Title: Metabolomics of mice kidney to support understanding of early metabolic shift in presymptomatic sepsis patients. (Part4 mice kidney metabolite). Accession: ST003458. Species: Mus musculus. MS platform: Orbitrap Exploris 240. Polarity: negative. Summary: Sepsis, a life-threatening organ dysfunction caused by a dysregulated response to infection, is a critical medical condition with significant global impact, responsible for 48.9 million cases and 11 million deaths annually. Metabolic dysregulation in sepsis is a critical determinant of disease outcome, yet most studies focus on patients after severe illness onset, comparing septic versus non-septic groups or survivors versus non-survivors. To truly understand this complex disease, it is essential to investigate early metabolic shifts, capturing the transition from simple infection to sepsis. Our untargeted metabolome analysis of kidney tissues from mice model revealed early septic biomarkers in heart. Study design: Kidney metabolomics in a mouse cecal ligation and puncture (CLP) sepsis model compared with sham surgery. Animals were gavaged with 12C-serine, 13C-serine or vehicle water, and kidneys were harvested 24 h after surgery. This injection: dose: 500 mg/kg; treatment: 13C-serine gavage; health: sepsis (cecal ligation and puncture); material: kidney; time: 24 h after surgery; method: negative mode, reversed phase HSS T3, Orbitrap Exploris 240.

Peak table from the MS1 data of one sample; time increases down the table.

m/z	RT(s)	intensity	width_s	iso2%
370.002	470	1.4e5	3	-
355.029	470	1.4e5	3	-
371.958	470	1.3e5	3	-
365.922	470	1.2e5	3	-
484.915	470	8.5e4	3	-
447.980	470	8.2e4	3	-
400.972	470	7.4e4	3	-
239.060	470	7.3e4	3	-
338.984	470	6.9e4	3	-
386.931	470	6.5e4	3	-
610.809	470	4.5e4	47	-
678.797	470	4.4e4	28	-
229.144	471	1.3e5	3	-
223.901	471	5.8e4	18	-
447.134	471	5.1e4	3	-
315.229	472	8.4e4	3	-
226.966	472	8.5e4	80	-
316.948	473	1.2e5	76	-
462.878	473	1.0e5	64	-
676.797	473	7.0e4	50	-
556.720	473	4.5e4	11	-
315.181	474	1.0e5	3	-
435.206	474	4.9e4	3	-
540.821	474	2.0e5	75	-
420.250	474	1.9e5	3	-
406.847	474	5.7e4	70	-
556.764	474	4.8e4	58	-
341.179	474	4.6e4	5	-
133.907	475	8.6e4	11	-
102.934	475	7.5e4	24	-
324.880	475	4.9e4	8	-
115.921	476	1.9e5	41	-
163.897	476	1.4e5	59	-
462.805	477	8.2e4	64	-
598.854	477	6.2e4	22	-
236.105	478	6.9e4	3	-
428.069	478	1.9e5	3	-
438.098	478	1.4e5	3	-
407.169	478	1.2e5	3	-
239.067	478	9.9e4	5	-
